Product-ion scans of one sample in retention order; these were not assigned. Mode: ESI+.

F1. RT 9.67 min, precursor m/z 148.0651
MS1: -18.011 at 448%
  [40.025,3]
  [41.038,9]
  [43.053,3]
  [45.032,3]
  [45.972,6]
  [48.044,3]
  [53.004,3]
  [54.913,3]
  [56.050,36]
  [57.047,3]
  [58.065,3]
  [59.988,3]
  [60.990,3]
  [64.928,6]
  [74.010,3]
  [84.046,100]
  [85.087,16]
  [102.060,3]
  [105.142,3]
  [106.906,16]
  [120.053,3]
  [131.036,3]

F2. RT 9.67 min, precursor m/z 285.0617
  [41.938,50]
  [45.033,50]
  [48.030,50]
  [52.902,100]
  [56.019,50]
  [68.032,50]
  [70.068,50]
  [71.052,50]
  [86.007,50]
  [101.111,100]
  [120.884,50]
  [122.976,50]
  [125.049,50]
  [126.973,50]
  [129.075,50]
  [135.065,50]
  [136.099,50]
  [137.065,50]
  [137.954,50]
  [141.911,50]
  [211.080,100]
  [268.107,100]

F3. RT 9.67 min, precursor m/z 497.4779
  [79.911,100]
  [84.987,50]
  [98.989,100]
  [109.103,50]
  [116.135,50]
  [162.863,50]
  [168.083,50]
  [174.052,50]
  [193.061,50]
  [219.000,50]
  [219.222,50]
  [224.001,50]
  [235.255,50]
  [244.160,50]
  [254.223,50]
  [262.083,50]
  [268.117,50]
  [273.198,50]
  [279.760,50]
  [281.307,50]
  [290.258,50]
  [301.303,50]

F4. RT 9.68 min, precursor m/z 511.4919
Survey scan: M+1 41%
  [50.038,50]
  [65.953,50]
  [79.948,50]
  [117.960,50]
  [140.958,50]
  [155.843,50]
  [162.039,50]
  [168.961,50]
  [183.895,50]
  [191.934,50]
  [192.992,50]
  [196.040,50]
  [230.176,50]
  [237.227,50]
  [241.818,50]
  [246.171,100]
  [246.820,50]
  [272.036,50]
  [281.832,50]
  [294.767,50]
  [337.285,50]
  [467.714,100]

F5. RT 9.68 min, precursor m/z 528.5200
  [127.074,50]
  [129.057,100]
  [136.014,50]
  [154.127,50]
  [165.145,50]
  [170.795,50]
  [182.078,100]
  [195.993,50]
  [206.230,50]
  [225.963,50]
  [228.044,50]
  [232.836,50]
  [241.163,50]
  [263.707,100]
  [278.799,50]
  [280.911,50]
  [305.789,50]
  [308.348,50]
  [309.309,50]
  [317.068,50]
  [342.841,100]
  [501.668,100]

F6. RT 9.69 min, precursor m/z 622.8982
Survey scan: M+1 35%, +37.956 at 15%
  [124.030,25]
  [124.877,25]
  [125.048,25]
  [129.118,25]
  [133.015,25]
  [137.177,25]
  [144.834,25]
  [149.884,25]
  [158.189,25]
  [159.106,25]
  [159.983,25]
  [162.075,25]
  [170.831,25]
  [179.945,25]
  [184.076,25]
  [309.798,25]
  [344.952,39]
  [508.890,39]
  [526.915,100]
  [586.878,39]
  [604.888,82]
  [622.897,71]

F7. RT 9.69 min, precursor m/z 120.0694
  [40.048,21]
  [41.920,21]
  [42.053,21]
  [43.030,21]
  [44.018,21]
  [44.917,25]
  [46.973,21]
  [48.025,21]
  [49.036,25]
  [49.986,21]
  [51.078,25]
  [51.956,21]
  [56.052,100]
  [58.068,50]
  [64.065,25]
  [67.017,25]
  [74.065,50]
  [77.040,25]
  [81.975,25]
  [91.056,25]
  [102.094,25]
  [114.028,25]

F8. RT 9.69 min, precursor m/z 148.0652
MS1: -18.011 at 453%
  [41.038,19]
  [42.043,3]
  [53.005,5]
  [54.898,3]
  [56.051,60]
  [57.054,8]
  [57.983,3]
  [64.927,5]
  [69.067,3]
  [72.985,3]
  [74.007,3]
  [77.038,3]
  [81.986,3]
  [84.046,100]
  [85.049,11]
  [102.053,3]
  [103.033,3]
  [106.909,13]
  [108.076,3]
  [111.971,3]
  [123.905,3]
  [132.083,3]

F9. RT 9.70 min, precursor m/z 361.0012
  [76.021,100]
  [125.980,100]
  [142.038,100]
  [144.152,100]
  [155.049,100]
  [176.138,100]
  [177.954,100]
  [189.082,100]
  [190.795,100]
  [203.844,100]
  [228.227,86]
  [229.105,86]
  [230.923,86]
  [237.242,100]
  [254.844,100]
  [282.794,100]
  [284.799,100]
  [298.056,100]
  [303.782,100]
  [312.038,100]
  [342.995,100]
  [347.785,100]

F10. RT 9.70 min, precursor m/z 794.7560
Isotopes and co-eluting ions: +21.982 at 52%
  [42.947,100]
  [83.893,100]
  [189.169,100]
  [247.806,50]
  [299.248,50]
  [302.202,50]
  [303.273,50]
  [306.871,50]
  [307.189,50]
  [308.057,50]
  [308.938,50]
  [309.331,50]
  [309.989,50]
  [311.753,50]
  [313.975,50]
  [521.480,100]
  [549.495,100]
  [553.316,100]
  [591.149,100]
  [740.813,100]
  [758.807,100]
  [776.222,100]

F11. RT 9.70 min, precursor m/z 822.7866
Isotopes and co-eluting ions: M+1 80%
  [209.236,50]
  [220.811,50]
  [226.889,50]
  [227.033,50]
  [234.882,50]
  [239.986,50]
  [248.829,50]
  [249.142,50]
  [274.196,50]
  [276.956,50]
  [278.126,50]
  [282.175,50]
  [286.740,50]
  [371.767,100]
  [375.751,50]
  [523.504,100]
  [535.479,100]
  [549.528,100]
  [586.834,100]
  [654.843,100]
  [694.307,100]
  [822.798,100]

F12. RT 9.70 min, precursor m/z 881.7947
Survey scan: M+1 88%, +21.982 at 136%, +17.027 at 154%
  [198.761,50]
  [204.018,50]
  [208.992,50]
  [215.930,50]
  [216.867,50]
  [223.889,50]
  [224.921,50]
  [263.876,50]
  [271.239,50]
  [274.319,50]
  [277.017,50]
  [278.178,50]
  [279.163,50]
  [287.940,50]
  [292.271,50]
  [299.856,50]
  [302.114,50]
  [306.028,50]
  [307.285,50]
  [313.015,50]
  [313.756,50]
  [803.765,100]

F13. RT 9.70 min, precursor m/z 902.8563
  [190.960,10]
  [191.206,10]
  [194.820,10]
  [209.198,10]
  [216.199,10]
  [216.979,10]
  [259.883,10]
  [267.903,20]
  [282.078,10]
  [283.733,10]
  [291.274,10]
  [299.003,10]
  [300.024,10]
  [305.180,10]
  [305.322,10]
  [343.693,20]
  [603.545,100]
  [605.573,20]
  [619.013,20]
  [806.856,20]
  [885.832,20]
  [902.866,78]

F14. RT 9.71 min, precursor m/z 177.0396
  [48.934,7]
  [71.067,7]
  [91.056,7]
  [108.051,7]
  [124.017,6]
  [126.968,6]
  [127.161,6]
  [130.171,6]
  [131.072,6]
  [132.081,6]
  [134.101,100]
  [135.071,6]
  [135.845,6]
  [136.118,6]
  [138.179,6]
  [138.859,6]
  [139.936,6]
  [140.983,6]
  [144.087,7]
  [144.996,7]
  [158.957,7]
  [159.111,7]

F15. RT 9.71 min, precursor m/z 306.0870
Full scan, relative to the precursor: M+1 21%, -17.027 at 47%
  [41.051,50]
  [76.042,50]
  [84.049,50]
  [106.849,50]
  [130.055,100]
  [131.046,100]
  [139.036,50]
  [140.020,50]
  [142.023,50]
  [177.038,100]
  [186.947,50]
  [193.158,50]
  [194.822,43]
  [195.820,50]
  [203.952,50]
  [204.780,50]
  [205.885,50]
  [208.956,50]
  [227.883,50]
  [262.117,50]
  [297.066,50]
  [306.084,50]

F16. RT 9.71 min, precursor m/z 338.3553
  [43.025,33]
  [44.927,33]
  [46.066,33]
  [59.052,33]
  [60.048,33]
  [70.077,33]
  [71.090,33]
  [78.987,33]
  [83.085,33]
  [84.944,33]
  [86.105,33]
  [88.078,33]
  [89.004,33]
  [98.985,100]
  [101.062,67]
  [135.917,33]
  [139.101,33]
  [148.928,33]
  [154.092,100]
  [159.070,33]
  [167.801,33]
  [170.156,33]

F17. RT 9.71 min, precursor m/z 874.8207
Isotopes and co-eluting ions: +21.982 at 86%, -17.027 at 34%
  [51.074,50]
  [87.875,50]
  [147.906,50]
  [195.800,50]
  [246.725,50]
  [282.184,50]
  [345.187,100]
  [387.290,50]
  [413.378,50]
  [482.462,50]
  [501.574,50]
  [529.754,50]
  [559.870,50]
  [573.638,50]
  [573.752,50]
  [575.521,50]
  [577.546,50]
  [601.526,50]
  [618.485,50]
  [654.015,50]
  [679.126,50]
  [693.973,50]

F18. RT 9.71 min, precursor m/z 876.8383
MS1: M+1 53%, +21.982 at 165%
  [66.951,25]
  [143.153,25]
  [150.885,25]
  [169.021,25]
  [170.158,25]
  [202.214,25]
  [233.228,25]
  [249.856,25]
  [258.948,25]
  [267.332,25]
  [298.092,25]
  [343.135,25]
  [357.130,25]
  [411.135,25]
  [412.881,25]
  [420.120,25]
  [420.293,25]
  [448.348,25]
  [458.471,25]
  [577.539,100]
  [874.811,50]
  [876.844,50]

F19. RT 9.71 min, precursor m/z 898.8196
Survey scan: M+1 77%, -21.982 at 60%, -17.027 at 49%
  [72.908,28]
  [152.970,28]
  [165.857,14]
  [174.083,14]
  [183.040,14]
  [184.137,14]
  [213.851,14]
  [214.928,14]
  [263.249,28]
  [267.022,28]
  [331.820,14]
  [334.097,14]
  [341.019,14]
  [393.056,28]
  [469.371,28]
  [495.727,28]
  [599.528,43]
  [601.557,57]
  [603.568,28]
  [788.217,28]
  [881.787,57]
  [898.812,100]

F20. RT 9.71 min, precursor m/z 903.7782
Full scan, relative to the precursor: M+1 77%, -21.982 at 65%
  [265.062,20]
  [334.071,20]
  [340.008,10]
  [341.775,10]
  [349.194,10]
  [351.746,10]
  [352.041,10]
  [354.836,10]
  [360.988,10]
  [361.125,10]
  [379.226,10]
  [479.885,20]
  [481.839,20]
  [602.557,20]
  [603.561,20]
  [604.552,39]
  [615.406,20]
  [700.702,20]
  [761.623,20]
  [868.065,20]
  [898.807,20]
  [903.765,100]

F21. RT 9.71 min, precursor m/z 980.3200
  [200.256,25]
  [210.906,25]
  [214.102,25]
  [215.222,25]
  [219.062,25]
  [231.230,50]
  [237.138,50]
  [281.066,50]
  [285.161,25]
  [289.944,25]
  [292.169,25]
  [294.955,25]
  [305.332,25]
  [312.254,25]
  [321.125,25]
  [349.356,50]
  [503.126,50]
  [629.512,50]
  [683.848,50]
  [715.710,50]
  [903.765,75]
  [980.330,100]

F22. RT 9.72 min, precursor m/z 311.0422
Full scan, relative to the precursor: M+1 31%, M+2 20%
  [57.074,30]
  [114.106,30]
  [127.088,30]
  [128.074,30]
  [142.040,15]
  [143.136,15]
  [149.102,46]
  [151.026,15]
  [152.052,15]
  [155.058,15]
  [156.164,15]
  [157.165,15]
  [157.987,15]
  [161.826,15]
  [163.119,15]
  [165.047,15]
  [166.054,15]
  [167.066,15]
  [168.109,15]
  [173.030,15]
  [223.992,100]
  [251.006,30]

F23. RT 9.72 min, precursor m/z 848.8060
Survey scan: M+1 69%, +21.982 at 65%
  [223.091,50]
  [237.929,50]
  [260.075,50]
  [299.199,50]
  [314.045,50]
  [339.930,25]
  [372.892,50]
  [410.284,50]
  [459.459,50]
  [495.424,50]
  [495.868,50]
  [547.493,50]
  [549.524,50]
  [551.519,50]
  [557.296,50]
  [575.548,50]
  [577.535,50]
  [583.726,50]
  [830.822,50]
  [830.936,50]
  [833.855,50]
  [848.815,100]

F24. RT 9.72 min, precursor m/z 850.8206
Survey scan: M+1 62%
  [185.101,50]
  [307.346,50]
  [330.094,50]
  [413.898,25]
  [418.339,25]
  [419.734,25]
  [420.466,25]
  [423.379,25]
  [425.281,25]
  [427.140,25]
  [427.663,25]
  [461.078,50]
  [549.507,75]
  [551.519,100]
  [565.922,50]
  [577.562,50]
  [600.355,50]
  [605.558,50]
  [705.423,50]
  [796.842,50]
  [844.068,50]
  [848.824,50]

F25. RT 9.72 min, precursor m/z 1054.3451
  [161.095,100]
  [245.728,100]
  [279.001,100]
  [355.074,100]
  [369.122,100]
  [429.097,100]
  [463.362,50]
  [464.770,50]
  [473.475,50]
  [476.888,50]
  [479.827,50]
  [481.305,100]
  [481.922,50]
  [492.862,50]
  [499.753,100]
  [503.117,100]
  [529.624,100]
  [707.653,100]
  [732.052,100]
  [785.612,100]
  [1000.671,100]
  [1018.744,100]

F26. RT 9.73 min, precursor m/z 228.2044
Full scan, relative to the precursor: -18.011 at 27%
  [42.999,33]
  [49.055,33]
  [55.055,33]
  [57.072,67]
  [67.041,33]
  [68.997,33]
  [79.055,33]
  [81.066,33]
  [85.068,33]
  [94.112,33]
  [95.091,33]
  [100.900,33]
  [107.092,33]
  [108.881,33]
  [109.019,33]
  [112.052,33]
  [118.097,33]
  [127.959,33]
  [223.939,67]
  [224.141,67]
  [225.891,100]
  [226.284,67]

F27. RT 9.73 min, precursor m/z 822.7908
  [182.953,33]
  [188.007,33]
  [205.124,33]
  [209.130,33]
  [221.781,33]
  [222.830,33]
  [229.113,33]
  [239.064,33]
  [239.266,33]
  [240.729,33]
  [245.189,33]
  [259.253,33]
  [263.940,33]
  [302.136,33]
  [338.289,33]
  [338.675,33]
  [372.960,33]
  [396.305,33]
  [413.881,33]
  [549.494,100]
  [577.539,67]
  [804.573,67]

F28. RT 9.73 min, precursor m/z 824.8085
  [134.929,67]
  [145.096,67]
  [157.825,33]
  [159.075,33]
  [167.059,33]
  [192.873,33]
  [198.226,33]
  [225.929,33]
  [243.271,67]
  [299.873,33]
  [300.051,33]
  [312.055,33]
  [315.179,33]
  [315.950,33]
  [317.306,33]
  [332.804,33]
  [362.063,67]
  [523.490,67]
  [551.545,100]
  [565.551,67]
  [607.573,67]
  [728.892,67]

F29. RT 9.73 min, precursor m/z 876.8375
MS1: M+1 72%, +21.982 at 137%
  [252.891,17]
  [259.959,17]
  [263.037,17]
  [263.244,17]
  [263.755,17]
  [266.100,17]
  [267.707,17]
  [268.082,17]
  [276.266,17]
  [277.791,17]
  [280.030,17]
  [280.983,17]
  [282.963,34]
  [504.757,34]
  [575.528,34]
  [577.542,100]
  [579.151,34]
  [603.568,84]
  [642.900,34]
  [645.047,34]
  [807.110,34]
  [823.946,34]

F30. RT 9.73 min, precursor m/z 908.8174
  [65.900,67]
  [177.884,67]
  [191.245,67]
  [336.702,33]
  [336.944,33]
  [344.305,33]
  [347.347,33]
  [348.991,33]
  [353.389,33]
  [356.071,33]
  [358.089,33]
  [360.439,67]
  [431.094,67]
  [472.018,67]
  [486.583,67]
  [503.057,67]
  [509.527,67]
  [812.842,100]
  [816.982,67]
  [836.263,67]
  [890.857,67]
  [891.894,67]

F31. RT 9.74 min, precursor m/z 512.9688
  [135.128,25]
  [135.871,25]
  [139.134,25]
  [147.867,25]
  [150.890,25]
  [153.174,25]
  [155.123,50]
  [156.836,25]
  [163.807,25]
  [167.005,25]
  [169.841,25]
  [172.016,25]
  [175.227,25]
  [179.144,25]
  [182.068,25]
  [208.887,25]
  [214.104,25]
  [214.779,25]
  [281.745,25]
  [294.849,50]
  [405.883,100]
  [423.879,50]

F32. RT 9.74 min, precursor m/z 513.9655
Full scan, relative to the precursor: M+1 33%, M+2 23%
  [134.825,8]
  [147.898,8]
  [154.883,8]
  [155.205,8]
  [159.205,8]
  [161.826,8]
  [177.133,8]
  [177.858,8]
  [180.898,8]
  [181.140,8]
  [182.087,8]
  [222.845,8]
  [258.148,8]
  [259.310,8]
  [259.742,8]
  [279.971,8]
  [286.827,8]
  [297.095,17]
  [346.918,17]
  [406.881,100]
  [424.907,33]
  [495.955,17]

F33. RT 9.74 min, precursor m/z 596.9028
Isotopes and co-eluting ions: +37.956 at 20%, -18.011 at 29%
  [86.974,67]
  [123.905,67]
  [139.828,67]
  [150.961,33]
  [151.874,67]
  [159.036,33]
  [162.040,33]
  [162.848,33]
  [169.870,33]
  [173.790,33]
  [176.013,33]
  [242.100,33]
  [243.260,33]
  [282.240,67]
  [318.892,67]
  [426.708,67]
  [457.951,67]
  [500.913,100]
  [549.267,67]
  [560.875,67]
  [585.489,67]
  [596.895,100]

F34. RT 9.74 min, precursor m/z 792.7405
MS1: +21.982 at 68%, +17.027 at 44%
  [130.113,67]
  [138.923,67]
  [168.924,33]
  [176.879,33]
  [183.190,33]
  [202.846,33]
  [203.868,33]
  [205.077,33]
  [206.913,33]
  [302.126,33]
  [307.802,33]
  [309.919,33]
  [310.137,33]
  [380.741,67]
  [385.191,67]
  [394.860,67]
  [432.253,67]
  [435.875,33]
  [437.470,33]
  [521.489,100]
  [756.795,67]
  [792.749,67]

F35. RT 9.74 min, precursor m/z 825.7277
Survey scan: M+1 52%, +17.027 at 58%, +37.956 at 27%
  [91.113,28]
  [209.958,14]
  [211.139,14]
  [213.203,14]
  [243.247,14]
  [243.758,14]
  [244.191,14]
  [250.047,14]
  [252.105,14]
  [256.203,14]
  [259.710,14]
  [265.296,14]
  [268.084,14]
  [290.141,28]
  [359.838,28]
  [420.192,28]
  [538.530,28]
  [551.509,28]
  [585.312,28]
  [718.830,28]
  [751.411,28]
  [825.726,100]

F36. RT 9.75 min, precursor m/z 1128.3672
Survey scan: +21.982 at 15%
  [216.056,17]
  [254.023,17]
  [320.148,17]
  [327.953,17]
  [329.908,17]
  [333.689,17]
  [336.088,17]
  [337.680,17]
  [352.962,33]
  [355.080,33]
  [358.901,17]
  [365.370,17]
  [369.119,17]
  [377.100,17]
  [426.058,33]
  [429.109,33]
  [446.843,33]
  [535.709,33]
  [543.400,33]
  [548.644,33]
  [825.706,50]
  [1128.360,100]

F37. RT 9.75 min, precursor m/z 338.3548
  [46.064,100]
  [71.091,100]
  [78.989,100]
  [81.071,100]
  [83.088,100]
  [88.077,100]
  [97.105,100]
  [101.064,100]
  [113.077,50]
  [115.067,50]
  [118.836,50]
  [121.108,50]
  [128.088,50]
  [132.005,50]
  [135.118,50]
  [135.838,100]
  [139.087,50]
  [202.972,100]
  [240.906,100]
  [241.117,100]
  [243.769,100]
  [244.074,100]

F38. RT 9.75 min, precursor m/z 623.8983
  [129.970,67]
  [169.186,33]
  [169.901,33]
  [171.048,33]
  [171.889,33]
  [175.884,33]
  [181.042,33]
  [182.079,67]
  [184.904,67]
  [200.811,33]
  [201.772,33]
  [202.860,33]
  [203.026,33]
  [204.092,33]
  [207.767,33]
  [221.095,67]
  [255.014,67]
  [295.110,100]
  [371.439,67]
  [427.969,67]
  [590.953,67]
  [605.887,67]

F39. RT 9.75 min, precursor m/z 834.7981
  [184.078,67]
  [269.105,33]
  [304.809,33]
  [313.388,67]
  [315.221,33]
  [315.885,33]
  [318.739,33]
  [319.357,33]
  [320.382,33]
  [320.669,33]
  [321.057,33]
  [323.772,33]
  [355.098,67]
  [423.975,67]
  [505.130,67]
  [535.495,100]
  [563.514,100]
  [659.432,67]
  [662.927,67]
  [719.626,67]
  [720.836,67]
  [834.801,100]

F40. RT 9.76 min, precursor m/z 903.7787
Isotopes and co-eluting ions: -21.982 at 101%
  [76.889,10]
  [83.939,10]
  [154.183,10]
  [333.804,10]
  [335.903,5]
  [337.096,5]
  [339.270,5]
  [343.380,5]
  [357.669,10]
  [486.890,10]
  [548.974,10]
  [603.558,33]
  [604.560,44]
  [606.572,10]
  [608.668,10]
  [646.972,10]
  [672.907,10]
  [697.547,10]
  [857.773,10]
  [867.920,10]
  [874.221,10]
  [903.782,100]

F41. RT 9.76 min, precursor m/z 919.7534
  [281.061,21]
  [284.220,21]
  [331.249,11]
  [335.174,11]
  [335.916,11]
  [336.784,11]
  [339.415,11]
  [343.029,11]
  [353.192,11]
  [354.275,11]
  [356.920,11]
  [358.097,11]
  [367.698,21]
  [369.138,21]
  [372.133,21]
  [603.548,21]
  [648.074,21]
  [847.800,21]
  [883.787,32]
  [894.431,21]
  [901.924,21]
  [919.759,100]

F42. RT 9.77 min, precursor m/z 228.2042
  [57.069,40]
  [67.057,60]
  [69.073,40]
  [81.074,40]
  [83.088,40]
  [85.089,40]
  [95.090,100]
  [109.101,40]
  [111.893,21]
  [112.003,21]
  [116.057,21]
  [121.850,21]
  [123.119,21]
  [123.992,21]
  [124.108,21]
  [124.862,21]
  [127.963,21]
  [130.022,21]
  [133.974,40]
  [140.009,40]
  [144.190,40]
  [155.948,40]

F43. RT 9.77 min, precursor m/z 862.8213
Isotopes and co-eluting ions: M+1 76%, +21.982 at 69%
  [66.078,66]
  [99.996,66]
  [116.956,66]
  [139.157,66]
  [145.162,66]
  [155.848,66]
  [265.266,66]
  [291.233,66]
  [365.376,66]
  [385.045,66]
  [487.296,66]
  [507.040,66]
  [533.847,66]
  [537.800,66]
  [549.504,66]
  [563.524,66]
  [575.521,66]
  [577.559,66]
  [587.249,66]
  [589.557,66]
  [589.997,66]
  [603.558,100]

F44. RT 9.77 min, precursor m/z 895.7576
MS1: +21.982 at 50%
  [120.032,26]
  [133.100,26]
  [260.958,26]
  [283.278,26]
  [372.068,26]
  [397.765,26]
  [404.299,26]
  [455.221,13]
  [459.257,13]
  [461.784,13]
  [471.862,26]
  [517.661,26]
  [609.955,26]
  [633.545,26]
  [682.019,26]
  [688.734,26]
  [852.788,26]
  [859.787,26]
  [872.323,26]
  [877.873,26]
  [886.802,26]
  [895.768,100]

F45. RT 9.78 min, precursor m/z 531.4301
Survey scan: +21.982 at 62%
  [71.091,40]
  [73.033,40]
  [97.105,40]
  [105.001,100]
  [111.122,40]
  [113.135,40]
  [123.018,40]
  [172.804,40]
  [190.061,40]
  [202.878,21]
  [217.957,40]
  [223.862,21]
  [231.960,21]
  [238.171,40]
  [240.849,21]
  [243.013,21]
  [244.134,21]
  [345.237,40]
  [510.489,40]
  [514.153,40]
  [522.408,40]
  [531.434,40]

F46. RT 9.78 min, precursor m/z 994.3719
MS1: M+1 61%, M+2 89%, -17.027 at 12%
  [109.942,66]
  [221.090,100]
  [295.115,100]
  [322.037,34]
  [325.890,34]
  [326.801,34]
  [329.117,34]
  [335.753,34]
  [338.111,34]
  [340.706,34]
  [344.183,34]
  [369.133,66]
  [467.865,66]
  [474.874,66]
  [531.068,66]
  [723.839,66]
  [729.666,66]
  [740.499,66]
  [893.460,66]
  [940.758,66]
  [941.107,66]
  [982.827,66]

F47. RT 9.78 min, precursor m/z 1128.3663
  [128.098,18]
  [152.967,18]
  [221.093,18]
  [273.252,18]
  [355.093,18]
  [382.704,18]
  [429.109,37]
  [498.714,18]
  [500.451,18]
  [516.792,18]
  [551.625,18]
  [589.301,18]
  [600.761,18]
  [714.474,18]
  [778.910,18]
  [826.797,18]
  [929.468,18]
  [976.919,18]
  [1069.492,18]
  [1083.611,18]
  [1092.712,28]
  [1128.365,100]

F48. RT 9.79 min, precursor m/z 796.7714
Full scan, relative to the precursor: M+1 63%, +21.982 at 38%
  [311.941,16]
  [312.234,16]
  [314.027,16]
  [317.854,16]
  [322.269,16]
  [328.347,16]
  [329.716,16]
  [330.000,16]
  [330.843,16]
  [346.078,16]
  [349.081,16]
  [349.291,16]
  [399.266,31]
  [487.408,31]
  [523.494,100]
  [537.516,63]
  [551.535,47]
  [561.834,31]
  [618.936,31]
  [665.502,31]
  [774.371,31]
  [778.839,31]

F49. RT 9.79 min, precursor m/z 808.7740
  [51.000,40]
  [69.036,40]
  [141.162,40]
  [142.078,40]
  [155.074,80]
  [173.087,60]
  [329.969,40]
  [420.184,40]
  [467.683,40]
  [485.786,40]
  [507.458,40]
  [535.498,60]
  [537.497,100]
  [549.521,40]
  [550.506,40]
  [551.519,40]
  [563.538,60]
  [602.733,40]
  [640.586,40]
  [676.814,40]
  [700.977,40]
  [754.743,40]

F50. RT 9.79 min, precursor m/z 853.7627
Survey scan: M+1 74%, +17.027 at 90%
  [106.974,9]
  [117.992,9]
  [153.002,9]
  [395.313,4]
  [395.729,4]
  [398.424,4]
  [399.330,4]
  [403.221,4]
  [406.798,4]
  [410.967,4]
  [412.833,4]
  [413.144,4]
  [421.149,4]
  [425.832,4]
  [431.316,4]
  [433.244,4]
  [566.544,9]
  [569.653,9]
  [580.542,9]
  [739.883,9]
  [817.874,9]
  [853.765,100]

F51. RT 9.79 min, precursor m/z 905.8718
  [245.103,50]
  [354.101,50]
  [355.080,50]
  [386.038,50]
  [429.112,75]
  [431.888,25]
  [434.078,25]
  [473.962,50]
  [513.497,50]
  [530.828,50]
  [545.712,50]
  [603.554,50]
  [604.577,50]
  [605.593,100]
  [606.552,50]
  [630.513,50]
  [675.820,50]
  [693.996,50]
  [779.946,50]
  [835.102,50]
  [853.781,50]
  [887.798,50]

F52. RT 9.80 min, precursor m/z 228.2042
  [42.992,20]
  [43.976,20]
  [46.065,20]
  [47.998,20]
  [49.991,20]
  [55.058,40]
  [57.983,20]
  [67.057,40]
  [69.076,20]
  [70.060,20]
  [72.959,40]
  [77.040,20]
  [77.952,20]
  [83.074,20]
  [85.030,20]
  [91.887,20]
  [93.070,40]
  [95.087,100]
  [102.023,20]
  [103.060,20]
  [103.954,20]
  [104.848,20]

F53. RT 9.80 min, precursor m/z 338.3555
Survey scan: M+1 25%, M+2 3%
  [43.056,40]
  [55.057,60]
  [57.072,80]
  [67.056,40]
  [69.070,60]
  [70.065,40]
  [71.091,40]
  [72.044,40]
  [79.055,40]
  [81.076,40]
  [83.092,80]
  [85.103,60]
  [87.045,40]
  [95.088,100]
  [97.101,100]
  [100.075,40]
  [101.061,40]
  [107.086,80]
  [109.100,60]
  [111.083,60]
  [121.103,60]
  [125.134,40]

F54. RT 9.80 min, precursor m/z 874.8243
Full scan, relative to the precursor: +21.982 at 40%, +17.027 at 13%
  [172.874,25]
  [175.860,25]
  [177.167,25]
  [182.087,25]
  [190.025,25]
  [210.227,25]
  [222.028,25]
  [227.995,25]
  [248.962,25]
  [263.244,25]
  [265.179,25]
  [267.107,25]
  [267.971,25]
  [282.167,25]
  [522.668,50]
  [575.531,75]
  [577.556,50]
  [598.947,50]
  [601.536,75]
  [623.640,50]
  [857.769,50]
  [874.831,100]

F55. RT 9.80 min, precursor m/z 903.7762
  [204.094,15]
  [234.245,15]
  [244.755,15]
  [245.750,15]
  [311.011,7]
  [311.693,7]
  [311.862,7]
  [316.088,7]
  [318.009,7]
  [411.306,15]
  [417.431,15]
  [443.200,15]
  [500.416,15]
  [575.517,15]
  [602.550,15]
  [603.568,42]
  [604.566,100]
  [606.579,15]
  [726.712,15]
  [731.641,15]
  [745.647,15]
  [903.777,87]

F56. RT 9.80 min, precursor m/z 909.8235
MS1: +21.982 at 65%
  [360.142,14]
  [411.272,14]
  [441.219,7]
  [444.692,7]
  [449.855,7]
  [458.227,7]
  [458.498,7]
  [459.471,7]
  [460.306,7]
  [470.236,7]
  [472.436,7]
  [472.726,7]
  [481.145,7]
  [601.943,14]
  [604.556,14]
  [648.736,14]
  [713.768,14]
  [813.832,14]
  [835.459,14]
  [847.542,14]
  [855.691,14]
  [909.816,100]

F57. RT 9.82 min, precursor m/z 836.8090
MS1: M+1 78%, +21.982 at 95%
  [143.186,23]
  [146.107,23]
  [147.136,23]
  [201.942,23]
  [209.948,23]
  [211.155,23]
  [212.067,23]
  [217.119,23]
  [340.143,35]
  [535.481,35]
  [537.500,84]
  [549.511,58]
  [550.516,35]
  [551.538,58]
  [563.528,94]
  [565.538,100]
  [577.535,74]
  [579.560,45]
  [591.568,35]
  [738.798,35]
  [800.767,45]
  [836.820,74]

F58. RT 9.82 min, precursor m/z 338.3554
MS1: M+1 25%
  [46.066,20]
  [55.059,20]
  [57.072,85]
  [69.072,100]
  [71.086,70]
  [81.071,58]
  [83.086,82]
  [86.064,20]
  [93.069,20]
  [95.090,32]
  [97.101,73]
  [100.076,20]
  [101.062,34]
  [107.088,22]
  [109.104,56]
  [111.120,44]
  [121.105,74]
  [125.096,20]
  [128.112,20]
  [135.120,26]
  [182.085,25]
  [338.354,27]

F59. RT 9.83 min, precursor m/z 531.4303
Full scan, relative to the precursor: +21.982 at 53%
  [57.069,10]
  [69.071,10]
  [71.088,15]
  [73.031,25]
  [83.086,15]
  [85.103,25]
  [88.976,10]
  [97.105,15]
  [105.002,100]
  [106.886,15]
  [111.117,10]
  [113.133,10]
  [123.018,20]
  [169.202,10]
  [177.027,10]
  [194.116,10]
  [233.789,10]
  [251.986,10]
  [256.191,10]
  [273.200,10]
  [291.207,10]
  [345.223,37]

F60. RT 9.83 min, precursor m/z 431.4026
  [46.065,100]
  [136.066,66]
  [159.042,66]
  [167.068,34]
  [168.928,34]
  [170.947,34]
  [174.916,34]
  [189.161,66]
  [200.005,66]
  [241.276,34]
  [245.752,34]
  [246.740,34]
  [247.056,34]
  [248.988,34]
  [249.226,34]
  [255.200,66]
  [302.309,66]
  [305.351,66]
  [317.896,66]
  [319.706,66]
  [322.304,66]
  [376.966,66]

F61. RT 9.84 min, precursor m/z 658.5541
  [50.965,40]
  [230.075,21]
  [231.763,21]
  [232.118,21]
  [232.281,21]
  [233.007,21]
  [239.142,21]
  [246.070,21]
  [246.261,21]
  [246.915,21]
  [255.101,21]
  [257.220,21]
  [265.250,21]
  [265.859,21]
  [428.710,40]
  [436.512,40]
  [457.875,40]
  [492.478,40]
  [497.399,100]
  [558.308,40]
  [612.658,40]
  [622.815,40]

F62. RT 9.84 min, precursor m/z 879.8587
  [273.235,34]
  [274.019,34]
  [275.733,34]
  [279.266,34]
  [280.887,34]
  [281.193,34]
  [292.280,34]
  [294.687,34]
  [436.385,66]
  [489.846,66]
  [517.654,66]
  [530.766,66]
  [578.566,66]
  [579.550,100]
  [580.569,66]
  [606.568,100]
  [609.053,66]
  [611.333,66]
  [712.532,66]
  [724.988,66]
  [739.493,66]
  [813.074,66]

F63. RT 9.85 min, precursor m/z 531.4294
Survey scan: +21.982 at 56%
  [90.905,100]
  [105.005,100]
  [117.026,50]
  [123.013,100]
  [139.056,50]
  [156.169,50]
  [176.106,50]
  [183.851,50]
  [189.098,50]
  [204.926,100]
  [208.148,50]
  [215.947,50]
  [225.241,50]
  [225.899,50]
  [228.065,50]
  [230.743,50]
  [233.106,50]
  [242.214,50]
  [278.014,50]
  [345.237,100]
  [376.423,100]
  [441.710,100]

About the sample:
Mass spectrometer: ABI Sciex 6600 TripleTOF
Preparation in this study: Cells extracted with acetonitrile:methanol:water 2:2:1 with labeled internal standards, homogenized, sonicated, dried, reconstituted in 50% acetonitrile; HILIC (BEH Amide) UPLC with TripleTOF 6600 IDA, positive mode.
Run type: pooled QC
Sample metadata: chromatography: Reversed phase; ACQUITY UPLC BEH Amide (100 x 2.1mm,1.7um); sample source: MCF-7 cell; treatment: quality control
Data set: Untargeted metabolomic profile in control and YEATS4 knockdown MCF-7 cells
